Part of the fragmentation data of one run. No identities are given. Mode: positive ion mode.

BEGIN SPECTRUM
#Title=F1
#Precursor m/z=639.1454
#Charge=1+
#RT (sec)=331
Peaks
229.0470: 1.000 / 228.0390: 0.796 /
227.0313: 0.573 / 433.0890: 0.298 /
434.0966: 0.221 / 177.0545: 0.206 /
191.0702: 0.139 / 366.1050: 0.135 /
178.0579: 0.091 / 375.0835: 0.085 /
365.1024: 0.084 / 192.0733: 0.067 /
207.0652: 0.066 / 209.0811: 0.065
END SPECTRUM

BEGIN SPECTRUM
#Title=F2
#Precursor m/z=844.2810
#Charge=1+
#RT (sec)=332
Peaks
177.0545: 1.000 / 191.0702: 0.860 /
209.0806: 0.553 / 207.0650: 0.405 /
149.0597: 0.293 / 365.1015: 0.201 /
175.0388: 0.113 / 193.0498: 0.090 /
337.1062: 0.085 / 395.1142: 0.081 /
159.0438: 0.061 / 305.0816: 0.059 /
363.0852: 0.055 / 333.0752: 0.047
END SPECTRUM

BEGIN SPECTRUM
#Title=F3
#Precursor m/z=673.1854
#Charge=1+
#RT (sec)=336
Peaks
229.0471: 1.000 / 230.0550: 0.595 /
673.1870: 0.464 / 435.1063: 0.181 /
260.0649: 0.125 / 537.3043: 0.107 /
467.1310: 0.083 / 391.1151: 0.064 /
436.1111: 0.056 / 231.0269: 0.053 /
247.0570: 0.034 / 629.1925: 0.032 /
259.0585: 0.032
END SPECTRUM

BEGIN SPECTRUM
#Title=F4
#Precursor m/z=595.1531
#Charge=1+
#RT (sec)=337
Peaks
595.1571: 1.000 / 389.0989: 0.611 /
388.0922: 0.409 / 373.0659: 0.111 /
551.1718: 0.080 / 208.0697: 0.068 /
547.9899: 0.064 / 231.0656: 0.055
END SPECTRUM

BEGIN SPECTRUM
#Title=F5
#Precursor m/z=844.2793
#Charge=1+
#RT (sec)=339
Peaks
177.0545: 1.000 / 191.0702: 0.987 /
209.0807: 0.598 / 365.1017: 0.465 /
207.0651: 0.439 / 149.0596: 0.272 /
395.1123: 0.199 / 175.0388: 0.110 /
337.1066: 0.105 / 397.1281: 0.102 /
193.0494: 0.095 / 363.0860: 0.078 /
305.0806: 0.072 / 159.0438: 0.070
END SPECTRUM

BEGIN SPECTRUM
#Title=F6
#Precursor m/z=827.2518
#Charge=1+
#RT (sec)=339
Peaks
177.0545: 1.000 / 191.0702: 0.880 /
209.0807: 0.453 / 365.1024: 0.433 /
149.0595: 0.333 / 207.0652: 0.324 /
395.1117: 0.115 / 175.0388: 0.108 /
193.0498: 0.096 / 337.1064: 0.093 /
305.0813: 0.081 / 159.0441: 0.077 /
363.0863: 0.065 / 381.0974: 0.062
END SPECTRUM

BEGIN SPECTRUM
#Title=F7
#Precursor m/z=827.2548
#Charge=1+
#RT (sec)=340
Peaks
191.0702: 1.000 / 177.0543: 0.692 /
365.1021: 0.423 / 207.0648: 0.384 /
209.0810: 0.379 / 149.0599: 0.255 /
395.1118: 0.156 / 193.0495: 0.142 /
175.0389: 0.132 / 363.0901: 0.122 /
381.0951: 0.094 / 337.1077: 0.078 /
335.0902: 0.070 / 552.8348: 0.070
END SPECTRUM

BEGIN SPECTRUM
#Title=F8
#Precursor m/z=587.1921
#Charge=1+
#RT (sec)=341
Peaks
191.0701: 1.000 / 192.0783: 0.211 /
365.1016: 0.119 / 159.0437: 0.115 /
337.1062: 0.085 / 177.0552: 0.072 /
587.1865: 0.072 / 333.0779: 0.056 /
305.0806: 0.049 / 190.0634: 0.046 /
277.0858: 0.037 / 543.2023: 0.036 /
479.1469: 0.033 / 319.0981: 0.031
END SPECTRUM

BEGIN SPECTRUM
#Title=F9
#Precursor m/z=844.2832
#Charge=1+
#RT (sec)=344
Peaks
207.0651: 1.000 / 191.0702: 0.559 /
365.1011: 0.485 / 177.0546: 0.311 /
175.0389: 0.241 / 193.0494: 0.240 /
208.0690: 0.201 / 209.0825: 0.165 /
149.0599: 0.159 / 363.0866: 0.140 /
337.1064: 0.136 / 364.0898: 0.133 /
395.1102: 0.111 / 397.1284: 0.096
END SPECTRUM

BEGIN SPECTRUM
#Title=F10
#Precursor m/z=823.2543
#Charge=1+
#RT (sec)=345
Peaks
409.1254: 1.000 / 231.0627: 0.809 /
203.0679: 0.565 / 204.0754: 0.300 /
229.0473: 0.235 / 199.0371: 0.145 /
145.0625: 0.123 / 205.0835: 0.105 /
437.1210: 0.096 / 779.2644: 0.069 /
381.1314: 0.065 / 207.0651: 0.046 /
230.0541: 0.033 / 777.6002: 0.031
END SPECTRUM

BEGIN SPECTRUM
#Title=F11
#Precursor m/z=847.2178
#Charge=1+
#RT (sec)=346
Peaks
229.0471: 1.000 / 435.1045: 0.772 /
230.0546: 0.523 / 641.1617: 0.362 /
803.2276: 0.328 / 390.1075: 0.250 /
437.1197: 0.190 / 436.1138: 0.114 /
91.9525: 0.086 / 634.0804: 0.078 /
207.0641: 0.076 / 365.0988: 0.076 /
803.5371: 0.074 / 247.0582: 0.066
END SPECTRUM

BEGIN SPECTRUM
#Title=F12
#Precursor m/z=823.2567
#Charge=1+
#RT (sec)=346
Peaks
409.1252: 1.000 / 231.0627: 0.648 /
203.0675: 0.524 / 204.0753: 0.287 /
229.0464: 0.280 / 381.1316: 0.230 /
199.0373: 0.143 / 145.0621: 0.114 /
409.1768: 0.096 / 437.1127: 0.080 /
207.0658: 0.079 / 490.2169: 0.065 /
230.0552: 0.063 / 620.7007: 0.059
END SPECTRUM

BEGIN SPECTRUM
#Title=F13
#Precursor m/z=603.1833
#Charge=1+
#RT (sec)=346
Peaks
191.0700: 1.000 / 207.0649: 0.647 /
175.0385: 0.354 / 193.0498: 0.289 /
262.9225: 0.288 / 159.0439: 0.190 /
365.1036: 0.155 / 147.0438: 0.147 /
192.0736: 0.117 / 194.9360: 0.114 /
363.0847: 0.110 / 432.0285: 0.100 /
165.0543: 0.088 / 295.0938: 0.085
END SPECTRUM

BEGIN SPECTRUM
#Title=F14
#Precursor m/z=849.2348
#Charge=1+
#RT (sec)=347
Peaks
231.0627: 1.000 / 229.0472: 0.958 /
435.1046: 0.669 / 437.1198: 0.386 /
199.0364: 0.250 / 230.0547: 0.213 /
641.1635: 0.157 / 203.0681: 0.106 /
228.0398: 0.087 / 227.0321: 0.061 /
436.1104: 0.052 / 391.1151: 0.048 /
607.4001: 0.043 / 405.0920: 0.039
END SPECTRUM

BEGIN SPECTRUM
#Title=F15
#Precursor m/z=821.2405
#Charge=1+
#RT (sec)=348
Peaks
229.0470: 1.000 / 230.0548: 0.632 /
435.1049: 0.494 / 641.1613: 0.392 /
777.2516: 0.240 / 437.1191: 0.200 /
203.0678: 0.169 / 409.1253: 0.117 /
436.1128: 0.076 / 204.0761: 0.034
END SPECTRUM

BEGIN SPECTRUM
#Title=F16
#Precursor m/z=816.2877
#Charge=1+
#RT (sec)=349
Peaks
207.0651: 1.000 / 363.0857: 0.262 /
193.0495: 0.239 / 175.0390: 0.231 /
147.0438: 0.085 / 381.0968: 0.079 /
149.0598: 0.078 / 395.1127: 0.075 /
551.1359: 0.074 / 335.0915: 0.056 /
569.1414: 0.047 / 303.0658: 0.045 /
165.0548: 0.039 / 519.1064: 0.036
END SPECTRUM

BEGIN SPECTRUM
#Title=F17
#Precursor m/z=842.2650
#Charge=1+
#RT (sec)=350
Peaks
207.0652: 1.000 / 175.0389: 0.204 /
193.0496: 0.200 / 395.1125: 0.182 /
363.0862: 0.143 / 381.0967: 0.076 /
147.0441: 0.067 / 303.0647: 0.054 /
335.0913: 0.049
END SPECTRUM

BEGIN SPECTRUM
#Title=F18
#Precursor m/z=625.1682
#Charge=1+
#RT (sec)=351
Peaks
401.0991: 1.000 / 229.0469: 0.405 /
435.1049: 0.337 / 607.1547: 0.147 /
419.1105: 0.072 / 581.1768: 0.070 /
228.0395: 0.065 / 625.1660: 0.065 /
231.0621: 0.043
END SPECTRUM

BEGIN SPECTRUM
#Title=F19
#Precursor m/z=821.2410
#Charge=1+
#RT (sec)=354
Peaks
409.1252: 1.000 / 203.0677: 0.475 /
229.0466: 0.456 / 435.1038: 0.369 /
204.0760: 0.248 / 381.1290: 0.216 /
777.2523: 0.150 / 145.0625: 0.109 /
230.0545: 0.082 / 202.0603: 0.061 /
228.0403: 0.060 / 231.0630: 0.037 /
209.2215: 0.037 / 368.0615: 0.036
END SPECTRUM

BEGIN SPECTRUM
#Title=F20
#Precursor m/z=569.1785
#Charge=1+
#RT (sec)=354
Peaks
569.1782: 1.000 / 362.1127: 0.155 /
388.0922: 0.123 / 389.0985: 0.074 /
91.9467: 0.055
END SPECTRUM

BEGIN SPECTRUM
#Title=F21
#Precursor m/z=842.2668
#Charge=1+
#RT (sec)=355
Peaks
207.0650: 1.000 / 175.0388: 0.175 /
193.0497: 0.169 / 363.0860: 0.159 /
381.0991: 0.067 / 147.0445: 0.062 /
335.0908: 0.049 / 395.1135: 0.046 /
303.0651: 0.046 / 337.1058: 0.031
END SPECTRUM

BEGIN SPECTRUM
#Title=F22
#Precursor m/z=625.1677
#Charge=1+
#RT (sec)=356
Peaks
625.1687: 1.000 / 229.0472: 0.366 /
581.1747: 0.312 / 436.1135: 0.162 /
549.1498: 0.128 / 230.0551: 0.125 /
419.1099: 0.111 / 435.1037: 0.077 /
418.1002: 0.076 / 359.0913: 0.069 /
386.0730: 0.058 / 122.9493: 0.054 /
90.9576: 0.049 / 313.0639: 0.048
END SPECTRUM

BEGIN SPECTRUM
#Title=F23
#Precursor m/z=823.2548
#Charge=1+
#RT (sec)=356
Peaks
231.0627: 1.000 / 409.1253: 0.951 /
203.0677: 0.832 / 204.0757: 0.490 /
229.0474: 0.384 / 199.0369: 0.255 /
145.0625: 0.228 / 437.1183: 0.177 /
205.0838: 0.153 / 231.0847: 0.063 /
779.2612: 0.060 / 310.0158: 0.044 /
207.0660: 0.043 / 310.0480: 0.039
END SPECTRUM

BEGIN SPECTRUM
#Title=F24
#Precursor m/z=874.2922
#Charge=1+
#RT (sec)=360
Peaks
207.0651: 1.000 / 175.0390: 0.167 /
193.0496: 0.163 / 363.0856: 0.162 /
147.0443: 0.057 / 381.0967: 0.047 /
335.0910: 0.045 / 303.0648: 0.035 /
395.1114: 0.033
END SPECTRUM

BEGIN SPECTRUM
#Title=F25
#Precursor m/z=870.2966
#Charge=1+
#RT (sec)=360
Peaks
207.0651: 1.000 / 193.0501: 0.167 /
395.1123: 0.150 / 175.0387: 0.140 /
147.0442: 0.085 / 381.0968: 0.064 /
363.0833: 0.046 / 335.0902: 0.040 /
391.9392: 0.037 / 801.7524: 0.034 /
430.8630: 0.033 / 363.2082: 0.033 /
296.9633: 0.031 / 300.7407: 0.031
END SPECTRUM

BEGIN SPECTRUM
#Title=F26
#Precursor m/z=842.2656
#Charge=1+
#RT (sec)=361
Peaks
207.0651: 1.000 / 193.0495: 0.188 /
175.0389: 0.183 / 395.1119: 0.136 /
363.0862: 0.133 / 381.0956: 0.072 /
147.0439: 0.055 / 335.0913: 0.035 /
303.0656: 0.033
END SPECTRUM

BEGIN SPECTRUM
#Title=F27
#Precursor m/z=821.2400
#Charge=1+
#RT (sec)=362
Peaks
409.1252: 1.000 / 203.0677: 0.927 /
229.0470: 0.659 / 435.1046: 0.555 /
204.0751: 0.335 / 230.0549: 0.176 /
228.0393: 0.111 / 145.0623: 0.097 /
615.1803: 0.089 / 231.0627: 0.086 /
201.0520: 0.069 / 547.4086: 0.068 /
104.1190: 0.056 / 416.2061: 0.054
END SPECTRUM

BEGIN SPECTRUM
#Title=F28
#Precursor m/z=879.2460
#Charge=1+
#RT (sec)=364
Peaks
229.0469: 1.000 / 230.0547: 0.655 /
259.0573: 0.345 / 436.1129: 0.130 /
879.2366: 0.125 / 435.1051: 0.103 /
229.0685: 0.054 / 673.1759: 0.048 /
467.1281: 0.047 / 262.0447: 0.045 /
377.0987: 0.044 / 627.1550: 0.044 /
782.1528: 0.043 / 91.9467: 0.041
END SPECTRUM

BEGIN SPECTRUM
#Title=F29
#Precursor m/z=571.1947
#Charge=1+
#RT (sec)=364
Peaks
571.1934: 1.000 / 390.1068: 0.959 /
391.1161: 0.227 / 389.0998: 0.054 /
331.0947: 0.040 / 333.0756: 0.036
END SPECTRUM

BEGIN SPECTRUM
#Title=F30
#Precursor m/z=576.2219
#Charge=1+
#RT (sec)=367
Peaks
527.1697: 1.000 / 467.1487: 0.295 /
499.1745: 0.278 / 439.1529: 0.242 /
495.1430: 0.221 / 407.1282: 0.124 /
451.1541: 0.111 / 379.1323: 0.084 /
509.1574: 0.082 / 435.1221: 0.081 /
423.1577: 0.080 / 449.1391: 0.077 /
161.0600: 0.065 / 133.0652: 0.048
END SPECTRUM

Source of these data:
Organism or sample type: Stachytarpheta cayennensis
Instrument: Q Exactive
Material: plant
Method: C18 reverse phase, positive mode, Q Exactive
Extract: methanol-water (4:1)
Latitude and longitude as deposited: 21.64 N, 158.06 W
Title: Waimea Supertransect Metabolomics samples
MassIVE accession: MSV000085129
